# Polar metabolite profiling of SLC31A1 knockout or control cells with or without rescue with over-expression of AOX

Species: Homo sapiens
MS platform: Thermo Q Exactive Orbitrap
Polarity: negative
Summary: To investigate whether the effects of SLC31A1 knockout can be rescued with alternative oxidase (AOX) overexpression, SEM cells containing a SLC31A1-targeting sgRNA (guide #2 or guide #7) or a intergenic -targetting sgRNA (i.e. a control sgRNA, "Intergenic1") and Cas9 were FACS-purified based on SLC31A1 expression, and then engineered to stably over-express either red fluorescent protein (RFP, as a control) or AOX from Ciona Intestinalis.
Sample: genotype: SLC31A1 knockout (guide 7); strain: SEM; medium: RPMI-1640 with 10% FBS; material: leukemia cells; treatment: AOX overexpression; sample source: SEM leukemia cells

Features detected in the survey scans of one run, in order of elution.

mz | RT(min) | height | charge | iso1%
293.953 | 3.13 | 1.8e5 | - | -
182.010 | 3.13 | 1.8e5 | - | -
262.962 | 3.13 | 1.2e5 | - | -
184.894 | 3.13 | 1.1e5 | - | -
89.027 | 3.13 | 1.1e5 | - | -
428.874 | 3.15 | 1.0e5 | - | -
161.009 | 3.15 | 5.7e5 | - | -
229.954 | 3.15 | 3.9e5 | - | -
184.969 | 3.15 | 3.8e5 | - | -
139.989 | 3.15 | 2.6e5 | - | -
133.051 | 3.15 | 2.1e5 | - | -
121.041 | 3.15 | 1.6e5 | - | -
299.041 | 3.15 | 1.2e5 | - | -
187.949 | 3.15 | 9.5e4 | - | -
430.930 | 3.18 | 8.9e5 | - | -
114.968 | 3.18 | 5.9e5 | - | -
367.972 | 3.18 | 4.9e5 | - | -
184.953 | 3.18 | 3.6e5 | - | -
87.045 | 3.18 | 2.6e5 | - | -
335.947 | 3.18 | 2.2e5 | - | -
186.965 | 3.18 | 2.2e5 | - | -
136.060 | 3.18 | 1.5e5 | - | -
185.028 | 3.18 | 1.4e5 | - | -
150.998 | 3.18 | 1.4e5 | - | -
80.980 | 3.18 | 1.2e5 | - | -
340.954 | 3.20 | 9.7e5 | - | -
155.976 | 3.20 | 3.2e5 | - | -
92.014 | 3.20 | 3.2e5 | - | -
109.987 | 3.20 | 3.0e5 | - | -
150.986 | 3.20 | 3.0e5 | - | -
106.736 | 3.20 | 2.9e5 | - | -
200.956 | 3.20 | 2.4e5 | - | -
144.959 | 3.20 | 2.2e5 | - | -
308.960 | 3.20 | 1.7e5 | - | -
340.963 | 3.20 | 1.6e5 | - | -
322.981 | 3.20 | 1.6e5 | - | -
339.962 | 3.23 | 1.1e6 | - | -
426.907 | 3.23 | 9.6e5 | - | -
426.968 | 3.23 | 9.5e5 | - | -
520.963 | 3.23 | 6.7e5 | - | -
153.988 | 3.23 | 5.3e5 | - | -
120.009 | 3.23 | 5.0e5 | - | -
184.970 | 3.23 | 4.7e5 | - | -
302.967 | 3.23 | 3.6e5 | - | -
151.994 | 3.23 | 3.0e5 | - | -
427.172 | 3.23 | 2.7e5 | - | -
426.698 | 3.23 | 2.3e5 | - | -
269.031 | 3.23 | 2.1e5 | - | -
462.902 | 3.23 | 2.0e5 | - | -
268.047 | 3.25 | 2.5e5 | - | -
294.961 | 3.25 | 1.5e6 | - | -
293.968 | 3.25 | 1.4e6 | - | -
156.966 | 3.25 | 8.6e5 | - | -
155.963 | 3.25 | 5.8e5 | - | -
125.998 | 3.25 | 2.9e5 | - | -
170.958 | 3.28 | 1.4e6 | - | -
127.972 | 3.28 | 7.4e5 | - | -
128.035 | 3.28 | 6.3e5 | - | -
383.951 | 3.28 | 5.3e5 | - | -
133.995 | 3.28 | 3.0e5 | - | -
220.019 | 3.30 | 1.2e6 | - | -
130.023 | 3.30 | 7.1e5 | - | -
153.007 | 3.30 | 5.9e5 | - | -
619.962 | 3.30 | 4.0e5 | - | -
257.945 | 3.32 | 6.1e5 | - | -
394.761 | 3.33 | 1.3e6 | - | -
94.996 | 3.33 | 1.1e6 | - | -
175.486 | 3.33 | 8.6e5 | - | -
73.029 | 3.33 | 8.1e5 | - | -
290.957 | 3.33 | 4.4e5 | - | -
307.003 | 3.35 | 9.5e5 | - | -
181.992 | 3.35 | 6.9e5 | - | -
80.965 | 3.35 | 6.2e5 | - | -
136.004 | 3.35 | 6.1e5 | - | -
87.996 | 3.35 | 5.0e5 | - | -
169.996 | 3.38 | 6.2e5 | - | -
302.966 | 3.38 | 2.9e5 | - | -
262.987 | 3.40 | 9.2e5 | - | -
261.958 | 3.40 | 1.0e6 | - | -
243.989 | 3.40 | 4.4e5 | - | -
99.009 | 3.45 | 1.3e6 | - | -
87.884 | 3.45 | 1.1e6 | - | -
167.988 | 3.45 | 1.1e6 | - | -
184.023 | 3.45 | 1.0e6 | - | -
302.015 | 3.45 | 3.9e5 | - | -
257.936 | 3.47 | 8.3e5 | - | -
215.988 | 3.47 | 1.1e6 | - | -
136.994 | 3.47 | 9.9e5 | - | -
189.979 | 3.47 | 8.9e5 | - | -
195.004 | 3.47 | 6.5e5 | - | -
125.997 | 3.47 | 5.8e5 | - | -
275.014 | 3.47 | 5.7e5 | - | -
263.974 | 3.49 | 3.1e5 | - | -
197.977 | 3.50 | 1.3e6 | - | -
173.007 | 3.50 | 6.9e5 | - | -
310.977 | 3.50 | 5.7e5 | - | -
111.994 | 3.52 | 1.3e6 | - | -
243.986 | 3.52 | 1.1e6 | - | -
258.026 | 3.54 | 1.2e6 | - | -
153.988 | 3.55 | 1.1e6 | - | -
